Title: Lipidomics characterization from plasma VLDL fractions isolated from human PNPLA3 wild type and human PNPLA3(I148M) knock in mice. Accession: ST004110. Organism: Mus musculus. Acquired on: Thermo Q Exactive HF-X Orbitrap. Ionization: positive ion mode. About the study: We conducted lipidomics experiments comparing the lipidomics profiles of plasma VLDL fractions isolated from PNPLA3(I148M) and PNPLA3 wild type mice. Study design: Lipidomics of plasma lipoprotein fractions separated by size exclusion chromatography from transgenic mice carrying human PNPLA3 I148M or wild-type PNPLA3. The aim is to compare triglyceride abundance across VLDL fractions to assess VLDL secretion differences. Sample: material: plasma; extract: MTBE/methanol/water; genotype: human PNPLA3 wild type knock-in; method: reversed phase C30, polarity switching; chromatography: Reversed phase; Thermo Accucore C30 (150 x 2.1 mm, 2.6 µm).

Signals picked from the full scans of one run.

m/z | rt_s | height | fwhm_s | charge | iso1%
466.3767 | 502 | 1.0e5 | 16 | - | -
223.0699 | 503 | 4.0e5 | 10 | - | -
225.0654 | 503 | 1.7e5 | 9 | - | -
786.6858 | 503 | 1.1e5 | 21 | - | -
337.1379 | 504 | 1.0e5 | 20 | - | -
256.0868 | 504 | 1.6e5 | 27 | - | -
709.6820 | 508 | 1.7e5 | 26 | - | -
227.1006 | 509 | 1.1e5 | 168 | - | -
211.0927 | 514 | 1.0e5 | 91 | - | -
776.2330 | 515 | 4.1e5 | 7 | 1 | 74
305.0290 | 519 | 1.0e5 | 184 | - | -
404.3314 | 528 | 1.2e5 | 88 | - | -
656.5104 | 531 | 2.2e5 | 12 | - | -
661.4656 | 532 | 1.6e5 | 13 | 1 | 49
345.0472 | 532 | 1.1e5 | 148 | - | -
487.3608 | 533 | 1.1e5 | 120 | - | -
327.2018 | 535 | 1.0e5 | 21 | - | -
421.3518 | 548 | 1.1e5 | 156 | - | -
215.2200 | 550 | 1.1e5 | 34 | - | -
431.3846 | 556 | 1.0e5 | 19 | - | -
270.1559 | 559 | 1.1e5 | 119 | - | -
207.0854 | 568 | 1.5e5 | 296 | - | -
512.5042 | 574 | 1.7e5 | 60 | - | -
626.2160 | 575 | 1.4e5 | 12 | - | -
340.3576 | 577 | 2.2e5 | 7 | - | -
447.3452 | 577 | 1.8e5 | 55 | - | -
266.1475 | 585 | 1.0e5 | 144 | - | -
850.2518 | 590 | 3.3e5 | 8 | 1 | 75
769.6088 | 591 | 1.1e5 | 5 | - | -
322.2527 | 602 | 2.6e5 | 4 | - | -
267.1569 | 604 | 1.4e5 | 270 | - | -
385.2926 | 608 | 1.1e5 | 49 | - | -
339.2140 | 609 | 1.3e5 | 255 | - | -
429.3188 | 609 | 1.1e5 | 87 | - | -
674.6202 | 610 | 3.8e5 | 36 | - | -
745.6573 | 612 | 4.0e5 | 55 | - | -
640.5863 | 612 | 1.1e5 | 27 | - | -
675.6236 | 613 | 2.1e5 | 35 | - | -
681.5825 | 615 | 1.9e5 | 39 | - | -
309.1673 | 615 | 1.1e5 | 150 | - | -
249.1463 | 615 | 1.0e5 | 43 | - | -
395.3501 | 619 | 4.4e5 | 92 | - | -
639.5829 | 619 | 1.8e5 | 34 | - | -
211.0928 | 619 | 1.0e5 | 28 | - | -
476.3068 | 620 | 1.3e5 | 263 | - | -
335.2192 | 620 | 1.1e5 | 83 | - | -
204.1239 | 625 | 1.1e5 | 96 | - | -
494.4765 | 626 | 2.4e5 | 210 | - | -
480.5507 | 626 | 1.3e5 | 5 | - | -
746.6610 | 627 | 1.9e5 | 42 | - | -
218.1081 | 627 | 1.0e5 | 4 | - | -
512.3014 | 628 | 1.0e5 | 5 | - | -
240.1899 | 630 | 1.0e5 | 43 | - | -
202.1381 | 632 | 1.7e5 | 263 | - | -
577.5673 | 632 | 1.1e5 | 33 | - | -
355.9342 | 632 | 1.0e5 | 10 | - | -
553.3902 | 634 | 4.6e5 | 7 | 1 | 42
701.5616 | 634 | 1.2e5 | 7 | - | -
332.3310 | 635 | 1.1e5 | 8 | - | -
322.2530 | 635 | 1.1e5 | 9 | - | -
251.2230 | 636 | 1.1e5 | 159 | - | -
331.2090 | 638 | 1.0e5 | 17 | - | -
275.1465 | 641 | 1.0e5 | 6 | - | -
256.0868 | 643 | 1.4e5 | 19 | - | -
280.0967 | 643 | 1.3e5 | 44 | - | -
291.2535 | 645 | 1.1e5 | 332 | - | -
270.1559 | 647 | 1.2e5 | 121 | - | -
353.2296 | 648 | 1.0e5 | 33 | - | -
705.5909 | 649 | 3.2e5 | 37 | - | -
355.9342 | 649 | 1.0e5 | 10 | - | -
700.6368 | 649 | 1.0e5 | 13 | - | -
874.5580 | 650 | 1.3e5 | 7 | - | -
771.6726 | 650 | 1.2e5 | 28 | - | -
264.1812 | 651 | 1.1e5 | 49 | - | -
673.5297 | 651 | 1.0e5 | 82 | - | -
663.6403 | 654 | 1.5e5 | 42 | - | -
536.1659 | 655 | 1.1e5 | 6 | - | -
689.5246 | 657 | 1.2e5 | 242 | - | -
706.5941 | 658 | 1.5e5 | 35 | - | -
586.4380 | 658 | 1.1e5 | 12 | - | -
323.1457 | 660 | 1.3e5 | 288 | - | -
323.2190 | 660 | 1.3e5 | 277 | - | -
780.5546 | 660 | 1.1e5 | 10 | - | -
240.1706 | 660 | 1.0e5 | 73 | - | -
700.2353 | 662 | 1.1e5 | 7 | - | -
220.9346 | 663 | 1.1e5 | 367 | - | -
924.2709 | 664 | 2.5e5 | 6 | 1 | 76
215.1755 | 664 | 1.0e5 | 170 | - | -
746.6751 | 664 | 1.0e5 | 18 | - | -
671.6092 | 666 | 1.3e5 | 26 | - | -
255.0750 | 666 | 1.1e5 | 117 | - | -
229.1047 | 666 | 1.1e5 | 276 | - | -
216.1457 | 671 | 1.2e5 | 246 | - | -
746.6764 | 673 | 1.2e5 | 37 | - | -
293.2088 | 673 | 1.0e5 | 183 | - | -
756.5546 | 674 | 2.5e5 | 17 | 1 | 53
327.2017 | 675 | 1.0e5 | 95 | - | -
228.1457 | 676 | 1.2e5 | 233 | - | -
280.0968 | 676 | 1.1e5 | 21 | - | -
256.0870 | 676 | 1.0e5 | 59 | - | -
226.0992 | 678 | 1.2e5 | 223 | - | -
337.1379 | 680 | 1.1e5 | 42 | - | -
258.1561 | 680 | 1.3e5 | 295 | - | -
806.5704 | 681 | 2.6e5 | 11 | 1 | 40
220.9347 | 682 | 1.1e5 | 20 | - | -
717.6142 | 688 | 1.2e5 | 220 | - | -
227.1006 | 688 | 1.2e5 | 96 | - | -
414.2699 | 688 | 1.2e5 | 40 | - | -
313.1619 | 688 | 1.1e5 | 230 | - | -
295.2128 | 688 | 1.1e5 | 120 | - | -
266.1386 | 688 | 1.1e5 | 88 | - | -
780.5544 | 689 | 1.5e5 | 9 | 1 | 65
309.1674 | 689 | 1.1e5 | 41 | - | -
496.3851 | 690 | 1.3e5 | 199 | - | -
305.0291 | 690 | 1.0e5 | 44 | - | -
540.5359 | 691 | 1.7e5 | 42 | - | -
241.0697 | 691 | 1.2e5 | 222 | - | -
487.3607 | 692 | 1.2e5 | 23 | - | -
242.1611 | 692 | 1.0e5 | 27 | - | -
313.1167 | 693 | 1.0e5 | 249 | - | -
782.5702 | 694 | 3.2e5 | 10 | 1 | 54
321.2643 | 694 | 1.1e5 | 51 | - | -
281.1221 | 695 | 1.5e5 | 247 | - | -
323.1826 | 696 | 1.4e5 | 280 | - | -
266.1476 | 696 | 1.3e5 | 93 | - | -
306.0314 | 696 | 1.1e5 | 43 | - | -
345.0473 | 697 | 1.1e5 | 57 | - | -
338.2174 | 698 | 1.1e5 | 275 | - | -
255.1062 | 699 | 4.4e5 | 217 | - | -
542.4267 | 699 | 1.2e5 | 207 | - | -
747.5664 | 699 | 1.1e5 | 261 | - | -
343.2244 | 699 | 1.0e5 | 38 | - | -
551.2407 | 699 | 1.0e5 | 11 | - | -
393.3397 | 700 | 4.3e5 | 4 | - | -
245.1720 | 702 | 1.6e5 | 217 | - | -
340.3323 | 702 | 1.0e5 | 58 | - | -
239.0802 | 703 | 1.1e5 | 74 | - | -
250.1297 | 704 | 1.0e5 | 14 | - | -
350.2980 | 705 | 1.7e5 | 82 | - | -
429.3189 | 705 | 1.0e5 | 49 | - | -
508.5822 | 707 | 1.2e5 | 10 | - | -
215.1755 | 708 | 1.2e5 | 49 | - | -
294.9389 | 709 | 1.4e5 | 279 | - | -
220.9345 | 709 | 1.0e5 | 4 | - | -
240.1706 | 711 | 1.1e5 | 19 | - | -
257.1359 | 711 | 1.5e5 | 313 | - | -
251.2231 | 711 | 1.1e5 | 53 | - | -
337.1379 | 711 | 1.0e5 | 38 | - | -
405.1256 | 712 | 1.6e5 | 129 | - | -
333.2398 | 713 | 1.3e5 | 155 | - | -
266.1385 | 713 | 1.1e5 | 22 | - | -
221.1760 | 714 | 1.7e5 | 157 | - | -
328.2541 | 715 | 2.7e5 | 127 | - | -
219.1449 | 717 | 2.0e5 | 273 | - | -
756.5539 | 718 | 2.0e5 | 11 | - | -
549.4818 | 718 | 1.1e5 | 41 | - | -
293.2698 | 718 | 1.3e5 | 218 | - | -
356.2853 | 718 | 1.3e5 | 96 | - | -
546.2855 | 718 | 1.2e5 | 17 | - | -
432.2383 | 718 | 1.1e5 | 14 | - | -
685.5554 | 719 | 1.7e5 | 12 | - | -
359.1674 | 719 | 1.6e5 | 36 | - | -
756.6808 | 719 | 1.6e5 | 29 | - | -
204.1595 | 719 | 1.6e5 | 163 | - | -
369.2978 | 719 | 1.5e5 | 122 | - | -
847.6046 | 719 | 1.4e5 | 5 | - | -
673.5294 | 719 | 1.3e5 | 10 | - | -
309.1306 | 719 | 1.3e5 | 283 | - | -
457.3504 | 719 | 1.0e5 | 11 | - | -
800.7259 | 720 | 2.0e5 | 31 | 1 | 59
669.6208 | 720 | 1.9e5 | 31 | - | -
425.3665 | 720 | 1.7e5 | 49 | - | -
280.1761 | 720 | 1.6e5 | 31 | - | -
345.1884 | 720 | 1.6e5 | 92 | - | -
265.0908 | 720 | 1.4e5 | 172 | - | -
512.3013 | 720 | 1.3e5 | 96 | - | -
265.2387 | 720 | 1.3e5 | 258 | - | -
231.1592 | 720 | 1.3e5 | 165 | - | -
353.1933 | 720 | 1.2e5 | 11 | - | -
540.4111 | 720 | 1.1e5 | 39 | - | -
707.6440 | 720 | 1.1e5 | 9 | - | -
245.1607 | 720 | 1.1e5 | 10 | - | -
370.3318 | 720 | 1.1e5 | 9 | - | -
225.1606 | 720 | 1.0e5 | 14 | - | -
758.6773 | 721 | 2.7e5 | 24 | - | -
706.5939 | 721 | 1.9e5 | 35 | - | -
209.1649 | 721 | 1.2e5 | 237 | - | -
215.2199 | 721 | 1.1e5 | 11 | - | -
700.6364 | 722 | 3.0e5 | 24 | - | -
685.6940 | 722 | 2.0e5 | 21 | - | -
457.2773 | 722 | 2.0e5 | 129 | - | -
787.7094 | 722 | 1.7e5 | 19 | - | -
249.1462 | 722 | 1.0e5 | 22 | - | -
224.9349 | 723 | 1.1e5 | 34 | - | -
328.2846 | 723 | 1.1e5 | 28 | - | -
508.5820 | 724 | 3.8e5 | 7 | 1 | 35
816.7184 | 724 | 1.2e5 | 13 | - | -
452.3583 | 725 | 1.6e5 | 130 | - | -
313.1619 | 725 | 1.4e5 | 11 | - | -
732.6898 | 725 | 1.3e5 | 17 | - | -
